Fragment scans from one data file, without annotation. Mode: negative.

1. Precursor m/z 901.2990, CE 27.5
#m/z;интенсивность
73.0296;8
101.0244;4
301.1453;6
329.1385;5
345.1709;52
389.1614;5
405.1923;100
406.1958;5
591.2463;5
813.3191;25

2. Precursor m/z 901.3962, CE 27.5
#m/z;интенсивность
183.0121;4
197.0280;21
198.0357;9
283.1376;100

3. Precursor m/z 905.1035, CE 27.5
#m/z;интенсивность
110.0010;3
165.9910;5
300.0278;33
315.0514;70
395.0081;100

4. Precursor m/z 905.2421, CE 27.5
#m/z;интенсивность
88.9881;100
167.0349;7
815.2462;15

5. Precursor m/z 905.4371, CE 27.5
#m/z;интенсивность
171.1028;18
193.1238;8
232.7341;7
251.2985;7
293.2132;43
311.2234;100
312.2264;8
347.1999;44
436.3387;7
491.3837;7

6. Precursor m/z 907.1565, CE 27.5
#m/z;интенсивность
65.0033;8
113.0247;5
136.9882;14
239.0352;33
267.0302;100
269.0458;17
285.0410;6

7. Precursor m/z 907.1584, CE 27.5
#m/z;интенсивность
111.0089;6
119.0504;4
139.0040;9
285.0407;100
461.0730;44

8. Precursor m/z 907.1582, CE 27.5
#m/z;интенсивность
111.0089;7
119.0503;4
139.0039;8
151.0039;3
194.9935;3
285.0407;100
299.0570;4
461.0731;43

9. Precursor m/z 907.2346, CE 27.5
#m/z;интенсивность
111.0088;6
139.0039;7
166.9989;3
285.0405;5
301.0356;100
302.0388;5
380.9925;53

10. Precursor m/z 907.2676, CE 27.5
#m/z;интенсивность
165.0195;79
180.0430;43
195.0665;43
225.0769;23
255.0305;21
283.0251;98
298.0485;100
313.0720;74
680.1749;29
681.1830;86

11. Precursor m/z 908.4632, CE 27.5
#m/z;интенсивность
197.0280;23
311.1690;100

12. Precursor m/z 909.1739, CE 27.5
#m/z;интенсивность
65.0033;21
111.0090;5
119.0504;34
136.9883;20
139.0039;11
164.9831;73
165.9910;7
257.0461;6
285.0408;100
447.0936;7

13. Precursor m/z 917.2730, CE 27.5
#m/z;интенсивность
85.0296;4
113.0247;4
187.0402;4
213.0558;6
241.0506;3
285.0407;100
461.0730;66

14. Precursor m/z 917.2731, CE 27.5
#m/z;интенсивность
113.0247;4
187.0401;4
213.0557;7
284.0329;3
285.0407;100
286.0444;3
461.0732;65

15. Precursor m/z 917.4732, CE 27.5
#m/z;интенсивность
197.0278;20
198.0355;4
311.1694;4
325.1844;100
326.1864;3

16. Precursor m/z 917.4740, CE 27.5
#m/z;интенсивность
183.0122;20
197.0279;5
311.1689;100

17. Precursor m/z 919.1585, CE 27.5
#m/z;интенсивность
65.0032;9
136.9881;16
239.0350;43
267.0300;100
268.0332;4

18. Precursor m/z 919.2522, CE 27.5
#m/z;интенсивность
85.0297;3
113.0246;4
187.0401;3
213.0558;6
241.0506;4
285.0408;100
286.0447;5
461.0731;65
462.0778;3

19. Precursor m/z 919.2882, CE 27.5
#m/z;интенсивность
73.0295;4
133.0296;6
151.0039;6
284.0329;5
285.0406;96
286.0443;3
447.0934;100
448.0963;4

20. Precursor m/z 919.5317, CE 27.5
#m/z;интенсивность
96.9602;69
265.1481;100

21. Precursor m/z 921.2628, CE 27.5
#m/z;интенсивность
65.0033;8
135.0326;4
136.9884;5
151.0276;4
164.9831;11
242.0825;31
269.0457;23
270.0554;4
270.0774;100
380.1259;14

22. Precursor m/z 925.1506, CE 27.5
#m/z;интенсивность
117.0342;3
226.0271;8
269.0456;9
297.0406;83
312.0639;15
327.0875;90
407.0443;100

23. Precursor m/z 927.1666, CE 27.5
#m/z;интенсивность
69.0628;5
226.0274;7
268.0379;21
269.0454;8
283.0619;9
297.0406;83
312.0644;16
327.0876;95
363.0181;24
407.0444;100

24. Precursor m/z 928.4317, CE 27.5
#m/z;интенсивность
197.0279;25
198.0356;5
311.1689;100
312.1721;4

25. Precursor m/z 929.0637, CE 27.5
#m/z;интенсивность
159.0151;88
160.0165;10
161.0119;9
201.0257;38
301.0268;100
302.0282;29
303.0249;28
443.0388;16
444.0414;7
445.0374;11

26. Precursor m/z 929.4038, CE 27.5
#m/z;интенсивность
111.0089;12
136.9880;4
139.0041;12
164.9829;5
255.0306;6
283.0250;29
285.0408;10
287.0551;5
301.0356;100
477.0678;54

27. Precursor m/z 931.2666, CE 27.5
#m/z;интенсивность
145.0294;4
173.0245;11
189.0194;13
247.0766;7
291.0666;25
301.0508;7
319.0612;47
327.0878;3
439.1037;100
440.1058;5

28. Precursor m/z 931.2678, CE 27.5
#m/z;интенсивность
145.0296;4
173.0244;11
189.0194;6
267.0665;5
291.0665;7
319.0612;100
320.0643;4
341.1032;6
353.1033;9
439.1039;36

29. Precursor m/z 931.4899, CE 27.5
#m/z;интенсивность
197.0278;21
198.0356;4
325.1844;100

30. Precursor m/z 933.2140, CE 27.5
#m/z;интенсивность
79.9575;3
110.0011;8
137.9960;3
139.0040;3
165.9909;9
300.0277;43
315.0512;78
395.0079;100

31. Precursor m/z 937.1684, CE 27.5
#m/z;интенсивность
65.0033;4
113.0245;5
136.9882;5
187.0401;4
213.0560;7
239.0352;13
267.0300;34
284.0326;5
285.0406;100
461.0731;55

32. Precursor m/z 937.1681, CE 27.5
#m/z;интенсивность
111.0088;7
119.0503;4
139.0039;9
166.9989;3
285.0406;100
461.0729;42

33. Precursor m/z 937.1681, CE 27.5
#m/z;интенсивность
111.0088;7
119.0503;4
139.0039;9
166.9989;3
285.0406;100
461.0729;42

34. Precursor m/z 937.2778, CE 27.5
#m/z;интенсивность
68.9982;8
92.9983;5
99.0089;44
123.0090;51
194.9936;81
267.0301;5
299.0561;100

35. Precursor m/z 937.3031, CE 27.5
#m/z;интенсивность
72.9932;19
73.9832;7
74.9911;19
117.9733;19
135.9837;100
136.9916;53
329.0697;13
607.2242;8

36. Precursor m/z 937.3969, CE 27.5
#m/z;интенсивность
261.0592;9
289.0908;11
290.0989;4
319.1377;100

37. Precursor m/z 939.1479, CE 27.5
#m/z;интенсивность
65.0033;6
113.0246;3
136.9881;12
255.0301;35
283.0250;100
285.0406;64
301.0351;5
459.0557;4
461.0732;34

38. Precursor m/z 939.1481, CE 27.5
#m/z;интенсивность
111.0089;10
139.0039;12
166.9987;3
283.0252;5
301.0356;100
477.0675;52

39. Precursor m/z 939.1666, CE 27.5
#m/z;интенсивность
117.0348;5
154.0426;4
178.9987;3
226.0272;9
254.0223;4
269.0455;13
297.0406;95
312.0638;15
327.0874;100
407.0444;98

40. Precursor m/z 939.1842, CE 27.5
#m/z;интенсивность
111.0089;9
113.0246;4
119.0503;5
139.0039;12
151.0038;4
166.9988;3
285.0407;100
301.0353;8
461.0730;45
463.0880;6

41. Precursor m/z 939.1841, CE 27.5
#m/z;интенсивность
111.0089;9
119.0505;5
139.0039;10
166.9987;4
285.0407;100
297.0045;3
461.0728;34
623.1987;4

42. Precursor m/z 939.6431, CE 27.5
#m/z;интенсивность
150.0324;3
160.0169;2
165.0559;2
175.0409;2
285.0413;2
337.0921;3
533.1648;2
743.2571;2
903.6671;3
939.6431;100

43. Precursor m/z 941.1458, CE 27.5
#m/z;интенсивность
117.0345;4
226.0274;7
254.0220;4
269.0457;9
297.0405;84
312.0641;16
327.0875;85
407.0443;100

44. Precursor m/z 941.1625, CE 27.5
#m/z;интенсивность
119.0504;15
136.9882;23
139.0040;6
164.9830;36
255.0300;33
283.0251;100
284.0287;8
285.0407;53
301.0358;5
461.0727;5

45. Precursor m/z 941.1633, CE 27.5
#m/z;интенсивность
111.0089;11
135.0453;4
139.0039;11
166.9986;4
283.0251;5
301.0355;100
477.0677;45

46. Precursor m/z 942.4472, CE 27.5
#m/z;интенсивность
197.0280;21
198.0356;3
325.1846;100

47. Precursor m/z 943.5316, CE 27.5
#m/z;интенсивность
96.9602;67
265.1480;100

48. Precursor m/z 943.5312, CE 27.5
#m/z;интенсивность
96.9602;68
265.1481;100

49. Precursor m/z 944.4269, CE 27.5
#m/z;интенсивность
96.9603;4
197.0281;20
198.0360;4
265.1482;5
311.1690;100

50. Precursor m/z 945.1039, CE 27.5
#m/z;интенсивность
110.0013;7
111.0089;4
135.0457;4
139.0039;10
165.9910;10
300.0279;42
315.0515;80
395.0081;100
396.0107;4
607.2229;3

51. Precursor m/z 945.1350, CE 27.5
#m/z;интенсивность
159.0303;4
283.0256;4
284.0330;34
285.0407;35
307.0224;14
325.0203;3
461.0737;5
483.0549;100

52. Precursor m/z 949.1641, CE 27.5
#m/z;интенсивность
110.0011;6
119.0504;9
139.0041;5
153.0196;7
164.9831;5
165.9910;9
166.9989;9
286.0486;15
287.0566;14
485.0706;100

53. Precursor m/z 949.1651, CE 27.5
#m/z;интенсивность
110.0012;7
119.0504;10
139.0041;5
153.0194;8
164.9830;5
165.9907;6
166.9988;11
286.0486;17
287.0563;19
485.0703;100

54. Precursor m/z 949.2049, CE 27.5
#m/z;интенсивность
171.0454;4
197.0607;5
225.0564;3
268.0378;9
269.0456;100
473.1091;63

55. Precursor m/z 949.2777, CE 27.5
#m/z;интенсивность
134.0376;8
150.0324;7
173.0244;12
189.0194;16
193.0507;5
247.0762;8
291.0666;27
301.0503;6
319.0614;50
439.1036;100

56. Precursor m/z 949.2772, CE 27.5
#m/z;интенсивность
134.0375;16
150.0324;15
165.0558;12
173.0244;10
178.0273;8
189.0192;5
193.0507;17
291.0661;7
319.0613;100
439.1039;43

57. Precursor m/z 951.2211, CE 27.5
#m/z;интенсивность
83.0139;6
93.0346;5
107.0141;18
119.0504;33
151.0038;61
165.0193;5
177.0195;5
271.0613;100
355.0680;4
475.1250;73

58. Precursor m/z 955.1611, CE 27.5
#m/z;интенсивность
136.9884;4
164.9830;12
255.0290;7
269.0455;5
270.0775;5
283.0249;59
298.0482;41
313.0720;100
393.0289;61

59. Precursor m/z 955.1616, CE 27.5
#m/z;интенсивность
117.0346;4
226.0271;8
269.0457;32
297.0406;88
312.0641;17
327.0875;100
328.0912;4
407.0444;94
408.0473;5
445.0777;4

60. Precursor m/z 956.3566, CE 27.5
#m/z;интенсивность
122.0250;19
148.0533;100
163.0767;98

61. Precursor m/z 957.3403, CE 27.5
#m/z;интенсивность
113.0246;4
187.0403;4
213.0559;7
284.0330;4
285.0407;100
461.0731;66

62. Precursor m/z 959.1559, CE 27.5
#m/z;интенсивность
111.0089;7
139.0038;8
166.9987;4
301.0355;100
380.9924;49

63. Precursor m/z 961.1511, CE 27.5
#m/z;интенсивность
79.9574;23
163.0038;5
268.0378;96
283.0614;39
363.0182;100

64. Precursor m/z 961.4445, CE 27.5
#m/z;интенсивность
245.1912;10
291.1969;47
335.1861;3
361.1659;10
379.1765;100
380.1797;4

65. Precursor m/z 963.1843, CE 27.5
#m/z;интенсивность
117.0347;5
225.0564;4
269.0457;100
473.1093;85
474.1118;3

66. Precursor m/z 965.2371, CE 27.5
#m/z;интенсивность
83.0140;4
107.0141;10
151.0038;27
177.0191;6
213.0560;6
255.0664;75
256.0698;4
269.0458;7
347.1857;4
459.1299;100

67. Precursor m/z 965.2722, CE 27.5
#m/z;интенсивность
93.0347;3
117.0348;15
173.0246;9
215.0353;4
305.0464;7
306.0540;6
307.0603;8
335.0564;64
455.0986;69
575.1410;100

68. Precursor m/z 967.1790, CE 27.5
#m/z;интенсивность
111.0089;8
119.0505;5
139.0039;11
151.0037;3
285.0407;100
461.0732;27

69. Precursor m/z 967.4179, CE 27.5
#m/z;интенсивность
183.0121;5
197.0279;19
198.0356;5
325.1844;100

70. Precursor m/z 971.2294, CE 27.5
#m/z;интенсивность
117.0345;4
226.0273;7
269.0457;10
297.0404;92
312.0642;18
327.0874;97
407.0443;100

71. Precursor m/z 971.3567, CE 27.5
#m/z;интенсивность
68.9982;7
92.9983;5
99.0088;42
123.0090;48
194.9935;87
267.0302;6
299.0560;100

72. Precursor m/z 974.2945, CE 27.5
#m/z;интенсивность
132.0219;40
134.0376;28
160.0168;100
171.9411;9
175.0401;83
283.0263;28
284.0323;20
473.4847;13
568.4289;11
911.2971;69

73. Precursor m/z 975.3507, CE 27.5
#m/z;интенсивность
85.0295;3
113.0246;4
187.0399;3
213.0557;5
285.0407;100
461.0730;74

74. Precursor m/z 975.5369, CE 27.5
#m/z;интенсивность
183.0123;19
197.0280;9
297.1532;100

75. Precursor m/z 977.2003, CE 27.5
#m/z;интенсивность
163.0038;3
171.0453;4
197.0609;7
225.0559;3
268.0380;12
269.0456;100
473.1091;57

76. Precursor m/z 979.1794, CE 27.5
#m/z;интенсивность
111.0089;8
119.0503;4
139.0039;10
269.0456;5
284.0332;8
285.0406;100
291.0666;4
319.0616;10
439.1036;17
489.1043;55

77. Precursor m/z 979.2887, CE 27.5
#m/z;интенсивность
139.0039;9
173.0246;15
189.0195;17
247.0764;8
285.0407;67
291.0666;28
301.0516;8
319.0615;69
439.1039;100
489.1044;36

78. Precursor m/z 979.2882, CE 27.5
#m/z;интенсивность
134.0375;6
165.0194;7
173.0245;12
189.0194;17
194.9937;6
247.0766;6
291.0664;25
301.0507;6
319.0612;46
439.1035;100

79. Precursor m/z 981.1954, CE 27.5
#m/z;интенсивность
255.0303;4
297.0411;3
299.0194;4
300.0277;48
301.0355;61
355.1193;4
445.0782;3
463.0887;36
505.0994;100
506.1013;4

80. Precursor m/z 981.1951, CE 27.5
#m/z;интенсивность
136.9884;4
165.9913;4
255.0300;5
269.0454;5
297.0401;5
299.0201;6
300.0278;65
301.0357;77
463.0888;41
505.0992;100

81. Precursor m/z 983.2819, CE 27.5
#m/z;интенсивность
85.0296;5
113.0247;10
175.0251;6
285.0407;100
461.0730;25

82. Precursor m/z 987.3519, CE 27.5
#m/z;интенсивность
68.9982;8
92.9983;5
99.0089;44
123.0090;49
194.9937;85
267.0299;5
299.0563;100

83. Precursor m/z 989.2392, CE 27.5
#m/z;интенсивность
117.0345;5
226.0273;8
254.0219;4
269.0456;12
297.0404;98
312.0641;18
327.0874;99
407.0443;100

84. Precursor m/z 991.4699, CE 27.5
#m/z;интенсивность
70.0816;9
284.0326;8
298.0486;7
309.0411;18
324.0634;5
477.1562;25
495.1670;9
586.1597;5
731.2515;5
991.4724;100

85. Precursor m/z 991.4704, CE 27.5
#m/z;интенсивность
283.0251;11
284.0325;15
298.0482;8
309.0399;17
324.0650;10
352.0620;9
477.1553;20
763.7250;4
811.9532;6
991.4694;100

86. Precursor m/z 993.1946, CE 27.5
#m/z;интенсивность
110.0011;14
137.9960;7
161.0246;4
165.9908;15
269.0457;24
283.0251;4
284.0328;59
299.0562;100
503.1201;60

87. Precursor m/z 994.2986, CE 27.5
#m/z;интенсивность
99.0089;7
133.0296;9
161.0246;24
243.0662;10
269.0456;19
271.0612;18
281.0820;9
307.0612;9
370.0932;100
623.1984;24

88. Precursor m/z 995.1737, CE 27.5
#m/z;интенсивность
133.0297;8
149.0245;4
151.0038;4
199.0403;3
285.0407;100
461.0730;9
489.1044;66

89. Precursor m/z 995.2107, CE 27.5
#m/z;интенсивность
117.0347;6
225.0561;4
269.0456;100
473.1092;86

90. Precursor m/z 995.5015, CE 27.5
#m/z;интенсивность
117.0349;72
214.8280;14
255.0291;41
266.0589;15
277.2172;29
405.1696;24
885.9392;16
919.4799;20
945.4692;100
963.4760;90

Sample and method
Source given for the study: Scutellaria barbata
Instrument: Q Exactive
Data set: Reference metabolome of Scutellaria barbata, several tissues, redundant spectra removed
